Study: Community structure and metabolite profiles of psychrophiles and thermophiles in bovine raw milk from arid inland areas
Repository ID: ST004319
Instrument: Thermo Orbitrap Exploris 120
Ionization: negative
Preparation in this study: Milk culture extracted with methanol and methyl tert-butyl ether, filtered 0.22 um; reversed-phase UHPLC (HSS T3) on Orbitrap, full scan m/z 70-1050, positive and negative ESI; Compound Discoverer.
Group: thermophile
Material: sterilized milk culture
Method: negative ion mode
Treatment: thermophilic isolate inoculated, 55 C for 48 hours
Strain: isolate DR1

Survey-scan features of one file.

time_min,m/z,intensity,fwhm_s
6.26,355.1196,3.5e4,3
6.27,473.2838,1.1e5,2
6.27,557.3388,1.0e5,2
6.27,976.1776,7.6e4,3
6.27,573.1319,5.4e4,2
6.27,489.2783,7.7e4,1
6.27,311.2238,7.5e4,6
6.27,151.0154,4.9e4,14
6.27,395.2665,4.2e4,11
6.27,611.1636,3.6e4,1
6.28,491.1797,1.2e5,2
6.28,874.6689,6.8e4,8
6.28,997.6264,5.3e4,3
6.28,588.3295,3.6e4,5
6.28,651.1193,1.4e5,2
6.28,738.5095,6.1e4,22
6.28,653.1167,6.1e4,2
6.28,890.1986,5.6e4,3
6.28,577.1844,3.7e4,9
6.28,767.1121,3.7e4,3
6.28,125.9004,3.6e4,4
6.28,378.2582,3.6e4,3
6.29,733.0780,1.9e5,3
6.29,859.1921,9.6e4,3
6.29,269.2494,7.8e4,17
6.29,601.3651,5.8e4,1
6.29,740.5262,4.9e4,2
6.29,815.4380,4.3e4,2
6.29,544.2813,4.3e4,2
6.29,196.9849,4.1e4,2
6.29,403.1284,1.4e5,22
6.29,155.8662,1.0e5,31
6.29,503.1007,8.7e4,20
6.29,590.1248,7.4e4,22
6.29,585.1314,6.4e4,4
6.29,272.2320,5.6e4,5
6.29,657.1937,4.9e4,6
6.29,136.8634,4.9e4,9
6.29,142.9295,4.5e4,1
6.29,138.8905,4.4e4,25
6.29,294.0101,4.1e4,2
6.29,528.2939,3.6e4,4
6.30,871.1910,4.6e4,3
6.30,821.6338,3.6e4,2
6.30,153.8690,1.4e5,39
6.30,285.2443,8.0e4,14
6.30,271.1209,4.6e4,3
6.31,515.1249,1.1e5,26
6.31,713.1301,7.1e4,7
6.31,762.1747,5.0e4,1
6.31,843.5970,4.6e4,1
6.31,563.0685,4.6e4,3
6.31,232.9253,4.0e4,6
6.31,699.3832,1.8e5,3
6.31,471.1214,1.4e5,3
6.31,676.5001,6.4e4,8
6.31,645.3901,5.7e4,2
6.31,562.3089,5.6e4,10
6.31,299.0275,5.5e4,3
6.31,137.0248,5.2e4,50
6.31,439.3599,4.3e4,3
6.31,581.1100,3.9e4,3
6.31,675.1139,3.8e4,3
6.32,952.7415,4.8e4,4
6.32,795.5547,4.8e4,8
6.32,202.0445,4.8e4,3
6.32,399.2762,4.8e4,26
6.32,718.5330,4.6e4,4
6.32,562.2263,3.8e4,2
6.32,102.2737,2.4e5,1
6.32,758.0493,6.3e4,2
6.32,501.0555,5.1e4,4
6.32,793.1646,5.1e4,3
6.32,630.3068,4.7e4,3
6.32,141.9242,4.6e4,5
6.32,774.1352,4.1e4,1
6.32,747.5241,3.6e4,8
6.32,410.2071,3.4e4,1
6.33,797.0911,1.8e5,2
6.33,715.1318,1.3e5,4
6.33,812.9896,9.8e4,2
6.33,923.2050,9.3e4,4
6.33,649.1438,8.5e4,5
6.33,348.2764,7.0e4,15
6.33,979.7603,6.3e4,6
6.33,850.6041,5.5e4,10
6.33,714.6271,4.9e4,12
6.33,769.1152,4.5e4,3
6.33,954.2098,4.3e4,2
6.33,741.0588,1.7e5,2
6.33,825.0858,1.6e5,2
6.33,830.9563,1.4e5,2
6.33,102.3853,1.2e5,2
6.33,539.0767,1.2e5,49
6.33,744.5544,5.8e4,14
6.33,102.4956,4.6e4,2
6.33,756.5943,4.4e4,8
6.34,884.4720,2.2e5,2
6.34,328.1141,1.2e5,23
6.34,888.4668,1.1e5,3
6.34,829.1592,8.7e4,4
6.34,365.2374,7.6e4,2
6.34,829.5816,5.8e4,13
6.34,244.9861,5.8e4,12
6.34,453.1140,5.1e4,3
6.34,815.4383,5.0e4,5
6.34,426.2014,4.7e4,3
6.34,660.4993,4.6e4,7
6.34,209.0675,5.4e4,15
6.34,767.5449,5.1e4,18
6.34,516.1267,4.7e4,2
6.34,100.9362,4.0e4,3
6.35,517.2626,6.0e4,7
6.35,122.0251,5.9e4,4
6.35,975.7279,3.5e4,3
6.35,828.1651,7.8e4,5
6.35,700.6122,4.8e4,4
6.36,423.2186,1.3e5,7
6.36,911.1252,6.9e4,2
6.36,373.0461,5.8e4,3
6.36,960.1890,4.8e4,4
6.36,472.9942,4.7e4,1
6.36,470.9971,7.5e4,3
6.36,102.9324,7.3e4,23
6.36,563.0681,6.1e4,6
6.36,696.4718,5.3e4,4
6.36,987.2158,5.0e4,3
6.36,718.0856,4.7e4,3
6.36,733.0785,4.2e4,1
6.37,861.1031,1.4e5,3
6.37,713.1587,9.0e4,3
6.37,840.1994,4.4e4,3
6.37,745.5049,3.7e4,3
6.37,889.0984,1.8e5,3
6.37,930.6108,5.1e4,13
6.37,370.3417,4.4e4,4
6.37,612.1171,4.4e4,4
6.37,611.1633,4.3e4,2
6.37,913.7172,3.9e4,2
6.37,572.3398,3.8e4,1
6.38,100.1351,2.1e5,3
6.38,806.1635,1.9e5,3
6.38,779.1446,9.5e4,2
6.38,833.2185,8.2e4,1
6.38,132.9239,6.7e4,2
6.38,857.1758,5.1e4,3
6.38,579.1441,4.9e4,2
6.38,639.2854,4.8e4,3
6.38,642.3799,4.2e4,3
6.38,563.3375,7.9e4,6
6.39,547.1056,1.1e5,2
6.39,874.6685,5.7e4,6
6.39,693.1362,4.8e4,12
6.39,847.4767,9.1e4,9
6.39,871.1885,7.7e4,4
6.39,702.5162,6.1e4,20
6.39,171.1032,5.5e4,32
6.39,921.1902,5.3e4,6
6.39,491.1795,5.1e4,1
6.39,660.4998,5.1e4,6
6.39,383.0720,4.9e4,20
6.39,138.8905,4.6e4,2
6.40,294.8320,6.4e4,15
6.40,417.2873,5.2e4,2
6.40,843.5966,5.0e4,8
6.40,925.1155,1.3e5,2
6.40,843.1575,7.6e4,2
6.40,140.9834,5.8e4,54
6.40,768.5555,4.9e4,3
6.40,677.4420,4.8e4,2
6.41,870.1751,1.8e5,2
6.41,669.4177,1.8e5,2
6.41,953.1107,1.6e5,3
6.41,535.0099,1.6e5,3
6.41,107.2477,1.3e5,6
6.41,777.1681,9.1e4,4
6.41,707.4914,6.3e4,7
6.41,495.3341,5.6e4,2
6.41,956.1895,5.5e4,1
6.41,182.9892,5.5e4,9
6.41,743.3923,5.3e4,3
6.41,651.1200,5.2e4,4
6.41,671.0832,5.2e4,2
6.41,534.1231,3.7e4,5
6.41,489.2789,1.2e5,2
6.41,537.0071,1.1e5,2
6.41,445.0861,8.1e4,5
6.41,224.0283,7.6e4,2
6.41,957.1845,5.4e4,1
6.41,686.4798,4.9e4,15
6.42,423.2350,7.0e4,10
6.42,779.5669,6.6e4,19
6.42,225.0259,5.6e4,3
6.42,856.6640,5.6e4,29
6.42,214.8600,5.5e4,8
6.42,393.2689,5.0e4,1
6.42,241.0397,8.1e4,5
6.42,709.5151,7.4e4,5
6.42,329.1099,7.3e4,12
6.42,278.2215,6.8e4,10
